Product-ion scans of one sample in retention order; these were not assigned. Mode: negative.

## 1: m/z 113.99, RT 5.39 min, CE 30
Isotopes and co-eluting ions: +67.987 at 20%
68.9951;999
69.9986;22
84.9903;49

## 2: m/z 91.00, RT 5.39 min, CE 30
60.9924;999
78.1708;911

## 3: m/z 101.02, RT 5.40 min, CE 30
57.0338;194
72.9923;999
73.0288;491
101.0240;696

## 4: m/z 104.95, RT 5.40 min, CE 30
52.8842;857
55.5088;857
56.7572;964
63.8426;829
79.5623;999
81.5461;939
96.2123;943
96.4045;919

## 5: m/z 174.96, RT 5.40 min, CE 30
118.9663;121
146.9612;999
147.9650;19
174.9560;102

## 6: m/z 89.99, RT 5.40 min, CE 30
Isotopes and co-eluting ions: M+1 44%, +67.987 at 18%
60.9925;999
61.9958;37
89.9908;33

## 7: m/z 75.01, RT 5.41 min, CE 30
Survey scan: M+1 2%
72.9923;46
75.0082;999

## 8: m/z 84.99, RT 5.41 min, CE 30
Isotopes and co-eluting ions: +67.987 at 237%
52.8083;999
57.4023;914
58.2051;870
67.1702;932

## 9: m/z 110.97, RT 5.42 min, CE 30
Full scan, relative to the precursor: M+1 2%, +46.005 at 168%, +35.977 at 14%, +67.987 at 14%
51.9580;470
68.0136;647
83.0135;999

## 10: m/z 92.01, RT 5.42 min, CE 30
51.9928;203
65.0136;999
72.9924;242
85.0996;208

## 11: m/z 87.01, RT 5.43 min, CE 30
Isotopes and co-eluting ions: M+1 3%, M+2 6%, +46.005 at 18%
52.8424;24
72.9880;28
72.9921;25
80.7762;24
87.0083;999

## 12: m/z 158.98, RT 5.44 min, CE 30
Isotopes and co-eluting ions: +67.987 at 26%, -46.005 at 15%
88.9877;56
89.9909;70
90.9916;108
100.8696;26
102.9885;322
103.9886;28
104.1027;28
113.0241;42
130.9836;999
131.9844;63

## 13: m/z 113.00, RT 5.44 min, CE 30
68.9951;999
84.9904;53
112.9991;52

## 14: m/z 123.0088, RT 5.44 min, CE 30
85.0408;79
94.9804;153
95.0135;922
118.1230;97
123.0092;999

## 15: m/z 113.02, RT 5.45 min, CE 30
68.9950;999
69.9984;10
84.9904;50

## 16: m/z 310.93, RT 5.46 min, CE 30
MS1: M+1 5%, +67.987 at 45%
146.9610;190
174.9559;999

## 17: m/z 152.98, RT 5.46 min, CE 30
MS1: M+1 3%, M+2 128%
64.9981;146
98.9839;50
108.9886;999
138.1314;11
152.9778;216

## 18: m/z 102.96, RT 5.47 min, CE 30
57.0336;258
59.0130;999
74.9611;354
75.0081;268

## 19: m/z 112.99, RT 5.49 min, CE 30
68.9951;999
84.9901;54
85.0291;11

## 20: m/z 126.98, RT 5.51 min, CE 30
82.9889;999
98.9842;47
114.9516;71
126.9795;74

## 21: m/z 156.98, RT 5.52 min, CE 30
60.9923;98
84.9902;374
88.9877;999
89.0240;37
89.9908;18

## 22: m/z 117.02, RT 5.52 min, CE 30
50.9205;52
59.0132;100
60.9921;270
71.0128;62
72.9969;64
73.0289;999
99.9254;220
117.0195;255

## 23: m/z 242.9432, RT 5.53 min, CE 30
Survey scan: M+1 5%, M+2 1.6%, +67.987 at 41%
116.9471;10
118.9659;20
146.9613;732
170.9217;53
174.9561;999

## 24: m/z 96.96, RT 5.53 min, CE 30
78.9585;999
79.9566;11
96.9599;311

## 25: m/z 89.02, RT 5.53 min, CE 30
60.9925;999
89.0240;38

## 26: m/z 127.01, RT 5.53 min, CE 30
66.9650;33
82.9889;999
98.9841;59
99.0085;31
108.9250;32
114.9517;64
124.9446;31

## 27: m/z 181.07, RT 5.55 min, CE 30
59.0130;33
68.9950;46
71.0130;38
73.0288;14
86.9859;73
89.0240;31
92.9195;95
92.9934;153
101.0240;34
112.9855;999
113.9891;26
136.9099;81
136.9836;794
181.0721;103

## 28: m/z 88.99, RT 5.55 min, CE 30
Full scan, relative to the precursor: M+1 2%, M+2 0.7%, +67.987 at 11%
60.9924;999
88.9877;623

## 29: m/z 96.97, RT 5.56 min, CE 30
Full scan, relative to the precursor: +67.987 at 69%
78.9585;999
96.9694;187

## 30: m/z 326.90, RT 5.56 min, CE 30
94.9673;24
102.9483;459
146.9385;999
174.9554;30
190.9280;107
240.1681;29
286.0338;27

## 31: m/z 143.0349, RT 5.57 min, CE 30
71.0132;121
75.0081;271
78.9585;236
85.0292;40
96.9694;999
98.9562;63
99.0010;31
99.0075;34
113.0242;47
114.9517;80
115.9507;62
143.0352;64

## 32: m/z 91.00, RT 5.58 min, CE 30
51.7706;807
61.9958;999

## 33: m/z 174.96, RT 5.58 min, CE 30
118.9663;101
146.9612;999
147.9646;18
174.9561;86

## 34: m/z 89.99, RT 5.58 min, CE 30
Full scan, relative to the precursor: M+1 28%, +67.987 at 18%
60.9925;999
61.9957;30
89.9909;44

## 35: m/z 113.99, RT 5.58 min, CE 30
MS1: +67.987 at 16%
68.9951;999
69.9986;24
84.9904;53

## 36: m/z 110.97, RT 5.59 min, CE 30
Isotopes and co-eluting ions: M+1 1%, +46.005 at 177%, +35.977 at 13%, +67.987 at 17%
67.0183;999
83.0135;990
84.9956;719

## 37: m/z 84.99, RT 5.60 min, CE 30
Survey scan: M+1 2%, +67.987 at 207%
57.9928;999
73.5408;679

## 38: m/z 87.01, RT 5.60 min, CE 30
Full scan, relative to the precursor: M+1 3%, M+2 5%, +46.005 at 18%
59.0130;43
66.7103;31
87.0083;999

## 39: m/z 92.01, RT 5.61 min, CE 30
65.0138;999
72.9922;234

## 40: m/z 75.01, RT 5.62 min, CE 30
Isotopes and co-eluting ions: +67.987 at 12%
72.9926;63
75.0082;999

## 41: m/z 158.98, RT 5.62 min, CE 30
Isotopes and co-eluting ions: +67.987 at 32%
57.9405;34
64.9151;31
71.9034;32
79.1021;31
84.9900;40
86.9943;33
89.9907;48
90.9920;44
92.9826;30
102.9886;329
130.9837;999
131.9849;139
158.9782;39

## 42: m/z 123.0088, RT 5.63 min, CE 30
83.1422;104
86.4315;117
95.0135;999
123.0093;965

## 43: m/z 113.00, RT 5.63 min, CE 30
68.9951;999
84.9903;64
112.9993;42

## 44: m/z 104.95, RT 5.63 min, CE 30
52.0658;859
53.0408;778
55.9906;709
57.0179;830
60.9752;940
68.0695;823
70.0272;995
74.0240;916
74.0381;823
77.0904;945
81.0791;999
82.0181;839
93.0822;717
95.0600;928

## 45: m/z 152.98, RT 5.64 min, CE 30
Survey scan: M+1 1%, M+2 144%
64.9982;161
66.0387;11
82.9885;12
98.9839;54
99.0367;11
108.9683;74
108.9886;999
152.9779;230

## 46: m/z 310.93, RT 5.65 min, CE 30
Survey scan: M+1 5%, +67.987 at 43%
146.9611;212
174.9559;999
196.8947;10

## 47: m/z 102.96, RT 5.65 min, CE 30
59.0129;999
62.0520;386
69.0908;377
74.9612;660
75.0082;444

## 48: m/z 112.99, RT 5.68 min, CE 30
68.9951;999
84.9902;63
112.9861;64

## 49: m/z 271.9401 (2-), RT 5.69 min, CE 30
78.9584;999
111.0196;879
122.6878;79
139.7324;76
152.9592;79
158.4857;80
176.9085;79
204.9026;465
260.7093;110
284.9368;88
300.8205;89
342.8275;123
352.8940;107
464.9266;109

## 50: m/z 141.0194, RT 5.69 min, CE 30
54.0334;101
57.0334;151
72.9923;999
82.0867;103
90.9731;115
97.0288;150
112.9997;170
141.0192;622

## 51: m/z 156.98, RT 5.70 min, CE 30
60.9924;101
84.9902;328
88.9877;999
89.0240;57
96.9694;15

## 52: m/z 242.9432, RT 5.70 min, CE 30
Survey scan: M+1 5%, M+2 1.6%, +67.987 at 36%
118.9664;23
146.9613;839
152.9046;17
170.9218;41
174.9560;999
175.9593;11

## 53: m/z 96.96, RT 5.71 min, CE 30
78.9585;999
96.9598;313

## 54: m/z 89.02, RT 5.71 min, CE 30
60.9925;999

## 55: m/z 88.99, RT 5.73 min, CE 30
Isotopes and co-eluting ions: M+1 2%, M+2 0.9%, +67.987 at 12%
60.9924;999
88.9877;580

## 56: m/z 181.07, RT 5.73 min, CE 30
59.0130;33
68.9950;41
71.0130;30
86.9859;63
89.0237;38
92.9196;110
92.9933;162
101.0241;32
112.9858;999
113.9893;16
136.9098;69
136.9835;828
137.9866;11
181.0721;100

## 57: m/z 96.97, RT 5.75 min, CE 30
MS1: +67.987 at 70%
78.9585;999
96.9694;202

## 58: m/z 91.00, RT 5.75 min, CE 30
69.6768;999
81.7168;905

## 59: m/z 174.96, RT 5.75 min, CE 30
118.9663;118
146.9613;999
147.9646;21

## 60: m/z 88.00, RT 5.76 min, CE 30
60.9924;999

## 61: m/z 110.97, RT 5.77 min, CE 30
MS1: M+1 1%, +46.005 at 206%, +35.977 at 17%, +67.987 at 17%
66.9939;897
67.0183;999
83.0135;846

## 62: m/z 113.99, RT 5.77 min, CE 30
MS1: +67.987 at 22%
68.9951;999
69.9984;25
84.9904;50

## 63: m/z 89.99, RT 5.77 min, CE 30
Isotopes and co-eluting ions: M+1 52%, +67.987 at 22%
60.9924;999
61.9958;38
62.9964;13
72.9924;10
89.9909;60

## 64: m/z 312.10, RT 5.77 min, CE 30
88.9877;312
110.9697;999
128.9810;28
134.0473;621
146.9609;162
168.9259;61
174.9559;414
175.9598;74
176.9096;20
176.9609;25
200.9647;65
266.0897;31

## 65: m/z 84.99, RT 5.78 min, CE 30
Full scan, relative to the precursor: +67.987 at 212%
61.5317;907
76.6757;999

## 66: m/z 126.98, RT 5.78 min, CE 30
82.9889;999
98.9838;37
114.9517;123
115.9507;59
126.9796;137

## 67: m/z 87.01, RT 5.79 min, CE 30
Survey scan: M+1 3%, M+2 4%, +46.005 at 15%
61.5967;28
70.6305;31
75.7838;25
77.2166;29
78.4574;30
87.0083;999

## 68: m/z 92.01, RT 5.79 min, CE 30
62.9966;211
65.0139;999
71.9207;134
72.9921;168

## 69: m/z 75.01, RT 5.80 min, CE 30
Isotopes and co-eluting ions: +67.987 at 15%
54.8994;10
72.6132;10
72.9924;42
75.0082;999

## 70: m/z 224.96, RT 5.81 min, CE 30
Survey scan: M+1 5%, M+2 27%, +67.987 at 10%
59.0131;208
71.0130;148
84.1146;22
84.9903;570
88.9877;999
89.0237;261
101.0243;47
112.9854;30
113.0240;48
119.0348;33
156.9249;32
156.9631;79
156.9758;100
196.9206;27

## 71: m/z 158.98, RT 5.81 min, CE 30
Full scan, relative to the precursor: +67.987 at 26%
90.9920;43
94.0313;25
102.0565;28
102.9886;284
130.9834;999
131.9855;120

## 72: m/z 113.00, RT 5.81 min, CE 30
68.9951;999
84.9903;40
112.9993;52

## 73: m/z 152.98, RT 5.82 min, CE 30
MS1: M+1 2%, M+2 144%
57.9913;11
64.9982;174
98.9838;54
103.0604;13
108.9685;29
108.9886;999
152.9778;213

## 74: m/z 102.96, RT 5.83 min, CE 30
57.0335;223
59.0130;999
74.0241;278
74.9611;290

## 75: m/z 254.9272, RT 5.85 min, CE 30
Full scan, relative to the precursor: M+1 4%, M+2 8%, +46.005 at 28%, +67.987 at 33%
78.9585;431
105.1308;42
112.9854;69
124.9835;68
186.9407;999
200.9106;114
224.1411;43

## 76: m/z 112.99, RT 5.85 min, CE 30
68.9951;999
69.0337;14
84.9899;47

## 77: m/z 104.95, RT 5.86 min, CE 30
69.4012;900
80.8267;794
81.5050;795
82.0338;813
89.5763;882
91.0446;876
94.6992;767
98.5479;999

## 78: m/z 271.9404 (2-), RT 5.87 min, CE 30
78.9584;999
93.1581;55
96.9695;56
111.0197;764
114.7017;59
180.9232;81
204.9024;270
230.9674;56
238.8106;58
256.8739;74
300.8228;77
318.8305;76
352.8964;121
506.3400;59

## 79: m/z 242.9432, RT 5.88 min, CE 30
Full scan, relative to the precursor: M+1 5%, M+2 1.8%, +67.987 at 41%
87.0081;37
118.9663;17
146.9613;802
152.9046;17
170.9207;30
174.9561;999
175.9590;16

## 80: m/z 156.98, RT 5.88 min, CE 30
60.9924;101
84.9902;350
88.9877;999
89.0239;73
89.9910;18
96.9694;15

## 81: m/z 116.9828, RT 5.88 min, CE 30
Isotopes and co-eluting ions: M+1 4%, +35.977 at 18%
59.0131;57
60.9923;105
71.0130;106
73.0289;999
74.0239;223
99.9254;254
116.9828;430

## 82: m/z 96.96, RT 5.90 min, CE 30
78.9585;999
96.9599;327

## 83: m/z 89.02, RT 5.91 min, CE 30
60.9924;999
89.0239;67

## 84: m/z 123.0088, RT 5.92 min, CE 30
63.9377;85
95.0133;746
110.0563;80
123.0092;999

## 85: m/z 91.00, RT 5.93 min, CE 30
63.1292;999

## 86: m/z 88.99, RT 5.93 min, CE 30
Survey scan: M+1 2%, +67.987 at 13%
60.9924;999
88.9877;642

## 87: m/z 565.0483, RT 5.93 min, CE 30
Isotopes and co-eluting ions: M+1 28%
78.9542;79
78.9582;498
96.9694;277
106.9407;81
165.8725;76
211.0006;126
323.0282;999
435.3200;78
487.6620;107

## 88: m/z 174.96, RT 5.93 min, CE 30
118.9663;107
146.9613;999
147.9647;23
174.9561;98

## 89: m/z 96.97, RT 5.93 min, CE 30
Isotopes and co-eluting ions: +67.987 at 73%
78.9585;999
96.9694;187

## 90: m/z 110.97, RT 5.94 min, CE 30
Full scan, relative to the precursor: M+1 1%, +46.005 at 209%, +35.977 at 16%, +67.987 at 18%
54.0380;836
67.0183;999
68.0134;738
68.0248;937
83.0133;812

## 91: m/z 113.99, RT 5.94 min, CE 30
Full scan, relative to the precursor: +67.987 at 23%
68.9951;999
69.9985;36
84.9904;57

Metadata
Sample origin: Zea mays
Instrument: Thermo Q Exactive Orbitrap
Time: 16 days after pollination
Material: Maize kernel
Method: negative mode
Treatment: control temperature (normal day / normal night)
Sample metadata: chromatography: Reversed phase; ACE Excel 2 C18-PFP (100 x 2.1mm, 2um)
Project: 2014 Biotron Experiment Metabolites
